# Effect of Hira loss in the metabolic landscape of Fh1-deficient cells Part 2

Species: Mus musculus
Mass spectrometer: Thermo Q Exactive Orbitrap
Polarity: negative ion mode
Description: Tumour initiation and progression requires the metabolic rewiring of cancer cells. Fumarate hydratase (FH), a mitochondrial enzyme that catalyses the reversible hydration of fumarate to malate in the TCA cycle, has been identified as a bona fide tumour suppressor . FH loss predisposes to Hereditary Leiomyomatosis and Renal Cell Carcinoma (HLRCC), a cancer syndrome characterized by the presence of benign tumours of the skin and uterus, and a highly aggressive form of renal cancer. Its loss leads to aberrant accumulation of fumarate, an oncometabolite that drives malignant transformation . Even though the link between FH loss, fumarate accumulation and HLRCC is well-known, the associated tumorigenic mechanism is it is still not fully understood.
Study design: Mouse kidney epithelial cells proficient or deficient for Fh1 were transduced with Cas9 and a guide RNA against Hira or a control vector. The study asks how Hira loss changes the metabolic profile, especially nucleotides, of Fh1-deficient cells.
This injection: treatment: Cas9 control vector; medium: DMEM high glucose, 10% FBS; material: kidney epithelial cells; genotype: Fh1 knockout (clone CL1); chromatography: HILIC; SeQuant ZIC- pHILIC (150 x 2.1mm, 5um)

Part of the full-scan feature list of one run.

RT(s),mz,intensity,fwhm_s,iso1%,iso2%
149,303.145,1.0e5,25,-,-
151,285.135,6.2e5,32,16,-
151,792.541,6.0e5,29,-,-
151,115.040,4.5e5,13,-,-
151,100.986,3.3e5,67,-,-
151,241.145,2.7e5,35,-,-
151,847.592,2.4e5,18,64,25
151,763.562,2.0e5,19,54,-
151,307.167,1.9e5,20,-,-
151,262.145,1.4e5,27,-,-
151,207.012,9.5e4,10,-,-
151,806.593,9.5e4,13,-,-
151,221.155,8.9e4,13,-,-
151,325.185,7.4e4,11,-,-
152,790.525,2.6e5,14,43,-
152,235.121,1.7e5,15,-,-
152,844.573,1.6e5,18,54,-
152,722.514,1.4e5,13,-,-
152,269.103,1.4e5,14,-,-
152,778.561,1.4e5,10,37,-
152,180.034,1.3e5,13,-,-
152,328.155,1.1e5,32,-,-
152,868.573,8.3e4,15,81,-
152,167.054,7.9e4,37,-,-
152,275.093,7.8e4,11,-,-
153,265.148,2.1e5,17,-,-
153,219.114,1.6e5,10,-,-
153,842.557,1.1e5,14,48,-
153,816.541,1.1e5,17,-,-
153,137.024,1.0e5,20,-,-
153,746.514,1.0e5,13,62,-
153,342.135,1.0e5,23,-,-
153,502.296,9.4e4,8,-,-
153,526.296,8.4e4,8,-,-
153,750.547,7.7e4,13,50,-
153,144.975,7.5e4,9,-,-
154,238.109,7.3e5,20,14,-
154,381.204,3.9e5,23,26,-
154,582.342,3.9e5,8,32,-
154,524.279,3.7e5,8,33,-
154,386.183,3.6e5,11,-,-
154,135.971,3.1e5,8,-,-
154,793.544,3.0e5,19,35,-
154,480.311,2.8e5,6,-,-
154,466.331,1.9e5,5,-,-
154,116.929,1.8e5,27,-,-
154,105.936,1.6e5,9,-,-
154,325.156,1.6e5,13,-,-
154,462.300,1.6e5,8,-,-
154,107.934,1.1e5,5,-,-
154,80.012,1.0e5,15,-,-
154,766.538,1.0e5,10,61,-
154,870.589,8.3e4,13,-,-
156,556.326,8.5e5,8,23,-
156,500.279,8.4e5,8,-,-
156,438.299,8.2e5,6,19,-
156,154.087,7.6e5,9,-,-
156,436.284,7.4e5,8,23,-
156,117.019,5.3e5,64,-,-
156,464.315,4.3e5,6,-,-
156,114.936,4.0e5,6,-,-
156,475.257,3.8e5,4,-,-
156,554.311,3.8e5,8,-,-
156,450.263,2.9e5,5,-,-
156,227.093,2.8e5,8,-,-
156,152.072,2.4e5,13,-,-
156,116.935,2.3e5,5,-,-
156,252.135,2.0e5,9,-,-
156,542.347,2.0e5,5,-,-
156,479.298,1.8e5,6,-,-
156,448.213,1.5e5,5,-,-
156,225.077,1.1e5,11,-,-
157,571.290,7.1e5,5,-,-
157,621.305,7.0e5,5,-,-
157,162.903,6.6e5,5,-,-
157,619.290,4.4e5,4,-,-
157,110.025,4.3e5,5,-,-
157,260.129,3.6e5,11,-,-
157,223.109,2.8e5,5,-,-
157,397.198,2.3e5,6,-,-
157,293.151,2.1e5,5,-,-
157,193.051,1.7e5,8,-,-
157,137.036,1.6e5,11,-,-
157,185.046,1.5e5,11,-,-
157,467.279,1.4e5,6,-,-
157,209.082,8.3e4,15,-,-
158,153.072,9.6e5,5,-,-
158,98.025,9.4e5,93,-,-
158,226.108,8.3e5,5,-,-
158,157.051,8.1e5,5,-,-
158,174.023,7.9e5,4,-,-
158,152.986,7.7e5,4,-,-
158,448.365,7.1e5,4,17,-
158,378.242,5.4e5,5,-,-
158,156.067,4.1e5,8,-,-
158,142.051,3.6e5,5,-,-
158,252.088,3.5e5,4,-,-
158,258.146,3.3e5,9,-,-
158,173.046,3.1e5,5,-,-
158,131.071,3.1e5,6,-,-
158,207.087,2.9e5,9,-,-
158,224.093,2.7e5,5,-,-
158,99.009,2.7e5,5,-,-
158,199.098,2.7e5,5,-,-
158,147.066,2.6e5,4,-,-
158,187.061,2.4e5,5,-,-
158,199.061,2.3e5,5,-,-
158,170.082,2.2e5,8,-,-
158,141.056,1.4e5,5,-,-
158,159.103,1.2e5,8,-,-
158,125.036,1.1e5,6,-,-
158,106.041,1.0e5,11,-,-
158,124.040,9.3e4,38,-,-
158,125.024,7.9e4,15,-,-
158,140.035,7.8e4,14,-,-
160,217.119,5.8e5,8,-,-
160,194.049,5.4e5,5,-,-
160,191.083,3.2e5,5,-,-
160,123.902,2.7e5,10,-,-
160,202.051,2.6e5,4,-,-
160,177.023,2.2e5,5,-,-
160,102.019,2.0e5,5,-,-
160,143.035,1.8e5,9,-,-
160,187.097,1.0e5,24,-,-
160,158.082,9.7e4,23,-,-
160,111.045,9.5e4,65,-,-
161,133.992,8.8e5,6,-,-
161,192.034,8.3e5,10,5,-
161,166.051,3.0e5,6,-,-
161,254.698,2.2e5,11,-,-
161,138.056,1.6e5,5,-,-
161,119.071,1.2e5,36,-,-
161,173.082,7.7e4,36,-,-
162,150.056,7.0e5,5,8,-
162,426.287,3.0e5,20,-,-
162,406.198,2.2e5,10,-,-
162,379.155,2.0e5,6,-,-
162,114.056,1.2e5,19,-,-
162,372.127,1.2e5,11,-,-
162,219.184,1.0e5,49,-,-
162,124.122,7.7e4,69,-,-
162,158.046,7.6e4,9,-,-
163,162.023,4.5e5,8,-,-
163,201.088,3.3e5,8,-,-
163,268.060,7.5e4,10,-,-
163,128.072,7.4e4,25,-,-
165,103.040,2.7e5,11,-,-
167,136.991,8.9e4,8,-,-
168,159.030,9.8e4,11,-,-
170,204.067,2.3e5,10,-,-
171,255.089,1.4e5,11,-,-
171,355.098,1.1e5,13,-,-
171,312.012,7.4e4,13,-,-
172,138.020,8.6e5,13,-,-
172,73.030,6.1e5,6,7,-
172,244.130,9.7e4,14,-,-
174,160.062,5.3e5,11,-,-
175,111.020,5.2e5,5,-,-
175,252.088,3.9e5,10,13,-
175,236.060,1.3e5,11,-,-
175,379.173,8.8e4,8,-,-
176,132.012,6.0e5,5,-,-
177,402.194,4.3e5,15,22,-
177,213.012,1.3e5,15,33,-
177,640.280,9.1e4,15,-,-
179,219.186,1.3e5,97,-,-
179,189.034,9.3e4,13,-,-
179,108.022,8.2e4,13,-,-
180,75.009,8.3e5,6,-,-
180,459.197,7.5e5,9,20,-
180,429.192,7.0e5,13,19,-
180,240.086,6.5e5,15,11,-
180,107.050,3.7e5,13,-,-
180,219.101,1.9e5,11,-,-
180,670.285,1.6e5,9,-,-
180,451.174,1.5e5,13,24,-
180,318.029,8.8e4,13,-,-
180,398.146,8.1e4,9,-,-
180,338.063,7.8e4,13,-,-
181,298.030,3.7e5,11,-,-
181,146.082,3.6e5,11,-,-
181,88.040,3.3e5,15,-,-
181,152.035,2.6e5,5,-,-
181,316.080,2.1e5,11,-,-
181,262.067,1.7e5,15,-,-
181,392.069,1.0e5,15,-,-
181,303.081,9.4e4,15,-,-
181,445.200,8.6e4,9,-,-
181,153.092,7.5e4,48,-,-
182,456.236,4.6e5,17,24,-
182,300.028,3.7e5,14,11,-
182,277.018,2.0e5,8,-,-
182,254.080,1.4e5,11,-,-
182,218.121,1.2e5,11,-,-
182,481.178,8.6e4,9,-,-
182,182.013,7.9e4,13,-,-
184,106.041,1.9e5,10,-,-
184,109.041,1.6e5,13,-,-
184,175.061,1.4e5,9,-,-
184,407.147,8.8e4,15,-,-
185,204.088,1.2e5,11,-,-
185,218.137,1.0e5,11,-,-
185,218.068,8.3e4,9,-,-
186,249.063,8.0e4,8,-,-
188,130.051,6.7e5,13,5,-
188,347.146,2.0e5,19,-,-
188,363.141,9.9e4,12,-,-
189,144.030,2.4e5,13,-,-
189,110.976,2.2e5,9,-,-
190,138.020,8.0e5,17,-,-
190,129.019,1.9e5,57,-,-
190,180.042,1.2e5,9,-,-
190,409.183,7.5e4,11,-,-
191,103.999,4.6e5,49,-,-
193,94.981,9.1e5,13,-,-
193,196.073,1.8e5,11,-,-
193,290.030,8.0e4,29,-,-
194,377.143,2.3e5,55,-,-
194,144.067,2.2e5,14,-,-
194,312.012,7.9e4,22,-,-
195,203.104,2.1e5,16,-,-
195,148.007,1.6e5,11,-,-
195,169.062,8.1e4,11,-,-
196,215.047,9.5e4,28,-,-
198,73.030,6.5e5,50,-,-
198,146.046,4.3e5,15,-,-
199,208.119,2.7e5,14,-,-
199,113.036,1.0e5,33,-,-
199,202.072,8.3e4,11,-,-
200,138.020,8.3e5,15,-,-
200,84.009,3.7e5,59,-,-
200,272.019,9.9e4,27,-,-
200,94.030,9.4e4,45,-,-
201,274.112,1.2e5,15,-,-
203,250.037,1.7e5,34,-,-
204,82.954,4.0e5,5,-,-
204,216.088,1.6e5,20,-,-
205,84.951,1.5e5,9,-,-
206,206.047,3.2e5,34,-,-
206,219.167,1.0e5,51,-,-
208,355.098,1.4e5,28,-,-
208,116.072,1.1e5,69,-,-
209,317.079,1.7e5,23,-,-
209,199.072,1.2e5,13,-,-
209,190.010,1.1e5,15,-,-
209,147.030,1.1e5,15,-,-
209,196.029,8.4e4,17,-,-
209,262.145,7.5e4,48,-,-
210,106.041,3.6e5,12,-,-
210,221.150,9.7e4,119,-,-
210,421.169,8.0e4,9,-,-
211,85.030,6.4e5,26,-,-
214,287.990,9.0e4,4,-,-
215,302.001,1.9e5,11,-,-
215,181.072,1.6e5,92,-,-
215,294.180,1.3e5,24,-,-
215,180.067,1.3e5,19,-,-
215,141.924,9.2e4,15,-,-
215,411.110,8.9e4,16,-,-
215,239.112,8.4e4,20,-,-
216,235.073,3.2e5,11,-,-
216,226.109,2.5e5,16,-,-
216,164.094,2.1e5,11,-,-
216,248.054,1.5e5,12,-,-
216,149.987,1.4e5,10,-,-
216,586.248,1.0e5,7,-,-
216,292.141,9.9e4,14,-,-
216,534.234,9.3e4,21,-,-
218,89.017,4.0e5,15,-,-
218,89.047,3.8e5,12,-,-
218,353.116,3.7e5,15,-,-
218,116.929,2.2e5,19,-,-
218,192.067,1.7e5,13,-,-
218,78.919,1.6e5,48,-,-
218,80.917,1.4e5,28,-,-
218,310.130,1.2e5,18,-,-
218,219.164,1.2e5,58,-,-
218,391.126,1.1e5,13,-,-
218,147.030,1.1e5,7,-,-
218,164.083,1.1e5,15,-,-
218,269.067,1.1e5,7,-,-
218,270.976,9.3e4,14,-,-
218,174.056,9.3e4,14,-,-
218,495.119,9.1e4,14,-,-
218,329.125,8.8e4,10,-,-
219,117.019,4.9e5,65,-,-
219,222.044,4.6e5,10,-,-
219,204.064,3.2e5,15,-,-
219,562.221,2.1e5,10,-,-
219,184.061,2.1e5,21,-,-
219,288.986,2.0e5,14,-,-
219,115.921,1.8e5,11,-,-
219,128.030,1.7e5,10,-,-
219,307.167,1.6e5,18,-,-
219,89.010,1.6e5,14,-,-
219,358.078,1.2e5,6,-,-
219,342.135,1.1e5,15,-,-
219,242.104,1.1e5,15,-,-
219,185.046,9.9e4,10,-,-
219,211.061,9.3e4,16,-,-
219,227.129,9.3e4,7,-,-
219,194.119,9.1e4,14,-,-
219,119.050,8.3e4,15,-,-
220,135.066,7.8e5,5,-,-
220,375.160,7.8e5,11,17,-
220,129.056,3.8e5,53,-,-
220,89.048,3.4e5,5,-,-
220,170.102,2.9e5,18,-,-
220,165.069,2.9e5,13,-,-
220,329.151,2.8e5,9,-,-
220,89.002,2.6e5,11,-,-
220,381.204,2.3e5,20,-,-
220,187.072,2.3e5,15,-,-
220,201.088,2.2e5,11,-,-
220,249.050,2.1e5,12,-,-
220,386.183,2.0e5,18,-,-
220,538.194,2.0e5,9,-,-
220,265.148,1.4e5,15,-,-
220,139.007,1.4e5,11,-,-
220,284.031,1.3e5,14,-,-
220,502.158,1.2e5,7,-,-
220,461.161,1.1e5,10,-,-
220,207.078,1.1e5,9,-,-
220,224.093,1.0e5,14,-,-
220,773.309,1.0e5,7,-,-
220,142.917,8.6e4,21,-,-
220,346.151,8.3e4,11,-,-
221,408.142,7.6e5,9,17,-
221,315.097,4.5e5,16,20,-
221,338.038,3.6e5,15,-,-
221,306.058,3.1e5,11,-,-
221,89.001,3.0e5,7,-,-
221,173.093,2.9e5,13,-,-
221,233.084,2.4e5,9,-,-
221,188.093,2.1e5,19,-,-
221,229.083,1.8e5,14,-,-
221,71.014,1.8e5,35,-,-
221,260.060,1.5e5,10,-,-
221,230.115,1.5e5,13,-,-
221,279.039,1.1e5,9,-,-
221,260.129,1.1e5,19,-,-
221,129.032,1.1e5,6,-,-
221,244.119,1.1e5,15,-,-
221,223.109,9.7e4,21,-,-
221,286.138,9.3e4,20,-,-
221,324.987,9.3e4,10,-,-
221,298.141,8.4e4,23,-,-
221,316.140,8.0e4,18,-,-
221,126.056,8.0e4,19,-,-
223,372.105,6.2e5,13,-,-
223,243.062,3.5e5,10,-,-
223,189.058,3.2e5,9,-,-
223,533.231,2.7e5,20,-,-
223,410.158,2.3e5,10,-,-
223,164.051,1.9e5,10,-,-
223,356.160,1.6e5,14,-,-
223,137.001,8.8e4,28,-,-
223,584.203,7.8e4,7,-,-
223,526.184,7.7e4,11,-,-
224,219.185,1.3e5,98,-,-
224,99.020,1.2e5,34,-,-
224,239.040,9.8e4,9,-,-
224,92.026,9.8e4,32,-,-
224,204.088,9.4e4,11,-,-
224,269.103,7.9e4,15,-,-
224,337.079,7.4e4,6,-,-
225,245.078,1.5e5,13,-,-
225,308.074,1.2e5,16,-,-
225,215.093,1.1e5,26,-,-
225,322.989,9.9e4,6,-,-
225,183.139,7.4e4,30,-,-
226,80.965,3.1e5,53,-,-
226,374.121,2.7e5,11,15,-
226,366.167,1.4e5,19,-,-
226,320.123,8.4e4,15,-,-
226,413.169,8.3e4,10,-,-
226,187.061,8.2e4,14,-,-
228,250.037,1.5e5,16,-,-
228,156.963,1.1e5,9,-,-
229,146.046,5.6e5,18,-,-
229,128.031,1.1e5,8,-,-
230,85.030,5.8e5,16,-,-
230,355.098,9.1e4,11,-,-
232,257.078,1.6e5,16,-,-
232,190.010,1.1e5,17,-,-
232,328.046,9.1e4,17,-,-
233,73.030,5.9e5,14,-,-
234,119.035,1.9e5,27,-,-
237,356.172,8.1e4,14,-,-
238,251.032,1.7e5,11,-,-
240,85.030,5.4e5,6,7,-
240,444.199,2.8e5,18,26,-
240,569.142,1.3e5,11,-,-
240,235.954,1.1e5,15,-,-
240,654.120,7.5e4,9,-,-
242,124.984,1.9e5,13,-,-
242,358.054,1.4e5,10,-,-
243,484.164,1.6e5,14,-,-
243,83.025,1.2e5,18,-,-
244,530.180,9.4e5,15,31,6
